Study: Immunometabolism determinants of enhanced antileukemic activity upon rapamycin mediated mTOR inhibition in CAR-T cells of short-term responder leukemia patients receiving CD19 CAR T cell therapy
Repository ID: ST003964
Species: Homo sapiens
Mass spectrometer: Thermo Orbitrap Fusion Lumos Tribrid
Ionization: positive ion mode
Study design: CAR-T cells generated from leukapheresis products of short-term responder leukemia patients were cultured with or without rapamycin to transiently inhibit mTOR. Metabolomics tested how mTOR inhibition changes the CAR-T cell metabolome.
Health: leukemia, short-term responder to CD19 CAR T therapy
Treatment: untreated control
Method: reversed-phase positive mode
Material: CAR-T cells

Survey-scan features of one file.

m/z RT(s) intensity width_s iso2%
102.970 243 4.0e5 21 -
113.060 243 3.5e5 15 -
113.964 243 1.5e6 4 -
163.940 244 1.2e6 61 -
137.987 244 4.7e5 7 -
184.986 245 5.7e5 367 -
107.950 245 3.5e5 6 -
143.959 245 3.1e5 3 -
140.982 247 3.7e5 5 -
116.966 247 1.8e6 4 -
135.945 247 1.6e6 20 -
110.009 247 4.2e5 6 -
137.132 249 6.6e5 7 -
123.080 249 5.1e5 54 -
138.986 249 4.6e5 13 -
102.970 250 4.1e5 6 -
110.009 252 3.6e5 12 -
116.966 252 1.8e6 8 -
107.950 252 3.5e5 8 -
113.964 254 1.7e6 10 -
107.950 255 4.2e5 4 -
102.970 255 4.9e5 6 -
137.987 255 4.8e5 10 -
140.982 256 3.9e5 9 -
137.132 257 6.5e5 3 -
163.940 258 1.5e6 15 -
125.986 258 8.5e5 10 -
137.987 258 4.7e5 15 -
138.986 258 4.5e5 56 -
113.964 260 1.4e6 4 -
118.943 262 1.3e6 40 -
107.950 265 4.3e5 7 -
102.970 266 5.5e5 11 -
107.950 267 4.5e5 2 -
128.019 268 5.1e5 2 -
110.009 268 3.7e5 15 -
135.945 269 2.0e6 17 -
140.982 269 3.6e5 12 -
102.970 270 5.5e5 4 -
118.943 271 1.5e6 13 -
137.132 271 7.4e5 10 -
135.945 273 2.1e6 6 -
137.987 274 4.1e5 4 -
140.982 274 3.2e5 9 -
128.019 276 5.4e5 7 -
107.950 276 4.7e5 4 -
118.943 276 1.5e6 6 -
129.127 276 3.2e5 216 -
128.019 278 5.4e5 6 -
163.940 279 1.8e6 20 -
137.132 281 6.9e5 6 -
107.950 282 4.9e5 7 -
110.009 282 4.0e5 8 -
137.132 283 7.7e5 8 -
140.982 283 3.5e5 5 -
102.970 284 6.1e5 3 -
163.940 285 1.9e6 6 -
128.019 286 4.9e5 10 -
107.950 287 4.6e5 4 -
125.986 288 9.5e5 44 -
136.953 289 4.8e5 45 -
129.127 289 3.0e5 4 -
107.950 290 4.8e5 4 -
110.009 291 3.6e5 21 -
114.971 293 4.4e5 182 -
137.132 294 7.3e5 6 -
107.950 294 5.2e5 9 -
123.080 294 4.9e5 86 -
118.943 296 1.7e6 24 -
153.127 296 1.2e6 68 -
143.959 296 3.8e5 58 -
245.230 296 8.6e5 238 -
140.982 296 3.5e5 14 -
128.951 297 7.5e5 22 -
102.970 297 6.5e5 7 -
128.019 297 5.7e5 11 -
121.084 297 4.9e5 2 -
137.132 297 7.2e5 7 -
128.019 302 4.6e5 4 -
140.982 302 3.0e5 6 -
118.086 303 1.6e6 39 -
132.052 305 6.3e5 3 -
139.075 305 3.1e5 182 -
120.081 306 8.5e5 3 -
104.058 306 1.0e6 4 -
137.132 306 6.8e5 5 -
118.943 308 1.7e6 3 -
132.052 308 1.8e6 4 -
144.961 308 8.4e5 70 -
168.086 308 6.2e5 4 -
120.076 310 3.5e5 4 -
113.964 311 1.3e6 9 -
168.086 311 1.4e6 3 -
108.052 312 1.1e6 5 -
122.081 312 5.9e5 3 -
122.068 312 4.3e5 5 -
227.219 312 3.1e5 214 -
251.042 313 5.2e5 14 -
126.136 313 2.9e5 80 -
121.079 313 1.4e6 4 -
135.117 313 3.0e5 184 -
135.945 314 2.0e6 7 -
121.076 314 5.0e5 10 -
122.090 314 4.4e5 12 -
121.096 314 3.5e5 8 -
395.099 314 3.1e5 9 -
108.052 315 1.6e6 6 -
167.103 315 1.4e6 8 -
167.073 315 1.2e6 7 -
119.069 315 1.0e6 10 -
167.108 315 9.8e5 4 -
387.091 315 4.6e5 8 -
265.038 315 4.5e5 11 -
358.067 315 4.0e5 5 -
164.794 315 3.9e5 9 -
432.089 315 3.7e5 9 -
129.127 315 3.4e5 136 -
103.054 315 3.3e5 7 -
543.171 315 3.1e5 8 -
267.014 315 5.5e5 11 -
355.154 315 4.3e5 7 -
205.046 315 4.3e5 6 -
227.022 315 3.5e5 152 -
333.172 316 1.5e6 8 -
122.081 316 9.8e5 8 -
122.068 316 8.7e5 5 -
211.080 316 4.6e5 7 -
149.045 316 4.3e5 367 -
137.079 316 3.1e5 11 -
167.387 316 3.0e5 8 -
178.287 316 3.9e5 4 -
183.085 316 3.5e5 11 -
169.435 316 3.4e5 9 -
161.970 316 3.2e5 250 -
552.166 317 5.9e5 7 -
149.079 317 4.9e5 9 -
574.147 317 4.6e5 6 -
537.201 317 4.3e5 9 -
553.171 317 3.7e5 6 -
120.076 318 1.1e6 9 -
211.054 318 7.1e5 11 -
151.066 318 5.8e5 8 -
115.970 318 3.4e5 15 -
167.076 319 8.6e5 9 -
117.935 320 3.4e5 83 -
141.091 320 3.1e5 64 -
113.964 321 1.1e6 6 -
128.951 321 6.5e5 12 -
107.950 322 4.5e5 4 -
102.970 324 5.9e5 5 -
125.986 325 8.4e5 5 -
110.009 325 3.3e5 38 -
107.950 325 4.8e5 3 -
163.940 326 2.1e6 48 -
137.132 326 7.2e5 3 -
128.019 327 4.7e5 13 -
140.982 327 2.9e5 7 -
102.970 328 7.0e5 4 -
137.987 328 4.3e5 36 -
137.132 328 7.0e5 4 -
151.097 328 3.1e5 393 -
107.950 329 5.1e5 3 -
102.970 331 7.7e5 10 -
137.132 336 7.0e5 6 -
137.987 336 4.2e5 9 -
107.950 337 5.3e5 8 -
113.964 339 1.4e6 123 -
137.132 339 7.6e5 4 -
140.982 339 3.0e5 10 -
125.986 340 7.9e5 11 -
163.940 341 2.1e6 23 -
102.970 341 7.7e5 5 -
128.019 341 5.1e5 7 -
138.986 341 4.0e5 41 -
107.950 342 5.3e5 4 -
200.972 342 4.5e5 373 -
137.987 342 4.2e5 9 -
143.959 342 3.5e5 21 -
137.132 343 7.5e5 11 -
101.096 345 3.0e5 59 -
110.009 347 3.0e5 4 -
128.019 348 4.5e5 7 -
126.951 348 4.3e5 107 -
125.986 351 8.7e5 9 -
143.959 351 3.4e5 13 -
118.086 352 1.6e6 58 -
102.970 352 7.7e5 11 -
140.982 353 3.2e5 10 -
128.019 354 4.5e5 5 -
125.986 356 8.6e5 22 -
137.132 359 7.6e5 7 -
128.019 361 5.1e5 11 -
121.084 363 4.4e5 25 -
107.950 363 5.3e5 5 -
140.982 363 3.0e5 8 -
137.132 366 7.6e5 4 -
107.950 367 5.1e5 4 -
101.096 368 3.4e5 33 -
115.970 370 3.0e5 15 -
107.950 371 5.7e5 4 -
128.019 371 4.7e5 9 -
140.982 372 3.0e5 3 -
137.987 372 4.1e5 15 -
118.943 373 2.0e6 72 -
298.083 374 5.8e5 276 -
125.986 375 9.2e5 14 -
102.970 375 8.2e5 17 -
138.986 375 4.1e5 25 -
107.950 375 5.6e5 4 -
126.951 375 4.0e5 21 -
128.019 377 4.2e5 3 -
123.080 377 3.8e5 3 -
117.935 379 2.9e5 146 -
107.950 380 5.7e5 7 -
128.019 380 4.8e5 4 -
143.959 381 3.6e5 33 -
126.951 383 4.6e5 12 -
153.956 383 3.8e5 213 -
137.132 384 7.9e5 3 -
123.080 384 4.3e5 7 -
110.009 384 3.3e5 63 -
137.132 388 7.8e5 11 -
107.950 392 5.8e5 12 -
153.127 395 1.3e6 94 -
146.938 395 3.9e5 147 -
118.086 396 1.4e6 40 -
115.970 397 3.0e5 15 -
137.132 398 7.7e5 5 -
126.950 398 4.6e5 12 -
115.970 400 3.3e5 3 -
140.982 400 3.1e5 11 -
137.132 405 7.7e5 6 -
107.950 405 6.1e5 16 -
102.970 405 8.2e5 42 -
125.986 405 8.0e5 4 -
128.019 407 4.7e5 11 -
125.986 408 8.5e5 7 -
299.062 408 1.3e6 285 -
281.051 408 6.1e5 286 -
194.944 408 4.4e5 155 -
101.096 408 3.4e5 11 -
115.970 409 3.1e5 8 -
137.132 410 7.4e5 8 -
204.928 410 3.9e5 164 -
115.970 414 3.3e5 6 -
137.132 418 7.7e5 4 -
140.982 419 3.0e5 11 -
125.986 421 8.2e5 10 -
137.132 422 7.6e5 6 -
123.080 422 4.8e5 15 -
225.043 425 5.8e5 235 -
283.030 425 2.9e5 160 -
224.063 426 7.6e5 150 -
213.923 426 6.9e5 150 -
107.950 426 5.7e5 13 -
115.970 426 3.1e5 15 -
136.953 426 6.4e5 146 -
164.948 426 4.2e5 143 -
128.019 427 4.1e5 8 -
125.986 428 7.4e5 3 -
137.132 430 7.5e5 7 -
125.986 431 7.8e5 4 -
123.080 434 4.4e5 14 -
140.982 434 3.1e5 2 -
107.950 436 5.5e5 7 -
118.943 437 2.1e6 86 -
144.961 437 1.0e6 163 -
102.970 437 8.4e5 28 -
125.986 437 8.0e5 4 -
128.019 437 4.3e5 8 -
137.132 437 7.3e5 3 -
129.127 437 3.1e5 31 -
101.096 437 2.9e5 7 -
143.959 438 3.7e5 68 -
115.970 439 3.2e5 18 -
128.019 442 4.3e5 7 -
373.081 442 6.2e5 168 -
137.132 444 7.8e5 7 -
126.951 444 4.7e5 69 -
225.061 445 5.5e5 151 -
375.095 445 5.2e5 230 -
299.080 445 4.1e5 155 -
312.135 446 7.3e5 33 -
118.086 447 1.6e6 94 -
153.127 447 1.3e6 88 -
137.132 447 8.2e5 4 -
102.970 448 7.1e5 3 -
102.970 452 6.9e5 4 -
128.019 452 4.5e5 10 -
140.982 452 3.1e5 6 -
137.987 454 4.2e5 27 -
137.132 455 7.2e5 2 -
125.986 456 8.6e5 3 -
128.019 456 4.8e5 5 -
107.950 457 4.9e5 5 -
163.940 459 1.7e6 17 -
137.132 461 7.4e5 11 -
110.009 461 3.2e5 51 -
143.959 462 2.9e5 34 -
137.987 463 5.6e5 4 -
128.019 463 5.4e5 4 -
130.008 463 3.5e5 33 -
125.986 464 8.5e5 12 -
110.009 464 3.9e5 3 -
128.019 465 5.7e5 3 -
137.987 467 5.3e5 5 -
128.019 470 5.7e5 4 -
102.970 470 3.8e5 17 -
137.132 471 6.8e5 8 -
140.982 471 4.5e5 17 -
128.019 472 5.6e5 8 -
132.004 472 4.4e5 17 -
122.019 473 3.1e5 21 -
132.004 476 4.7e5 4 -
140.982 476 4.2e5 4 -
116.966 476 1.6e6 7 -
130.008 476 3.6e5 5 -
125.986 477 9.0e5 3 -
137.987 477 6.4e5 9 -
123.080 477 5.0e5 8 -
118.943 478 4.3e5 4 -
122.019 478 3.6e5 4 -
130.008 478 3.6e5 3 -
132.004 479 4.8e5 2 -
128.019 480 5.3e5 12 -
110.009 480 3.8e5 38 -
152.047 481 7.2e5 224 -
137.132 481 6.2e5 15 -
120.024 481 3.0e5 14 -
116.966 482 1.4e6 8 -
123.080 482 5.3e5 2 -
132.004 482 5.0e5 3 -
130.008 482 4.1e5 2 -
125.986 482 8.9e5 9 -
236.939 483 7.9e5 113 -
132.004 485 5.6e5 3 -
130.966 486 6.4e5 53 -
130.008 487 4.0e5 6 -
217.960 487 4.7e5 84 -
141.979 488 5.2e5 94 -
125.986 489 7.9e5 6 -
122.019 490 4.1e5 19 -
138.986 491 6.6e5 47 -
137.133 491 5.4e5 8 -
145.035 491 5.2e5 9 -
150.014 491 4.7e5 81 -
182.985 492 1.3e6 77 -
137.987 492 7.6e5 68 -
123.080 493 1.0e6 14 -
113.964 493 2.0e6 49 -
128.019 494 3.6e5 14 -
125.986 495 7.8e5 4 -
130.008 495 4.4e5 10 -
120.024 498 3.1e5 6 -
125.986 499 8.5e5 12 -
138.986 499 6.5e5 10 -
137.132 500 4.8e5 4 -
167.977 501 1.2e6 87 -
123.080 501 7.4e5 6 -
122.096 501 3.7e5 20 -
140.982 501 5.1e5 35 -
151.035 501 3.5e5 76 -
132.004 503 5.9e5 19 -
130.008 503 4.6e5 15 -
137.132 503 4.3e5 6 -
113.964 504 2.2e6 49 -
128.951 504 1.0e6 70 -
120.024 505 3.3e5 5 -
123.080 507 6.1e5 15 -
122.096 507 4.9e5 6 -
122.019 509 3.5e5 6 -
178.123 510 1.0e6 36 -
990.349 514 3.6e5 5 -
128.951 515 9.9e5 11 -
125.986 515 8.0e5 9 -
132.004 515 5.4e5 22 -
122.019 516 3.7e5 5 -
120.024 516 3.1e5 4 -
130.008 518 4.4e5 5 -
118.086 519 1.5e6 31 -
116.966 520 4.1e5 4 -
128.951 521 9.7e5 29 -
434.123 522 9.5e5 6 6
125.986 523 8.0e5 15 -
116.966 523 4.5e5 3 -
194.118 524 1.1e6 12 -
130.008 524 4.4e5 7 -
232.154 524 3.5e5 6 -
116.966 525 3.6e5 5 -
140.982 527 4.1e5 6 -
123.080 527 4.5e5 12 -
137.132 529 3.6e5 9 -
120.024 530 3.3e5 16 -
158.003 530 9.5e5 81 -
329.142 530 6.4e5 5 -
122.019 530 3.1e5 6 -
130.008 532 4.4e5 15 -
138.091 532 4.0e5 18 -
141.959 534 1.4e6 13 -
242.100 534 4.0e5 5 -
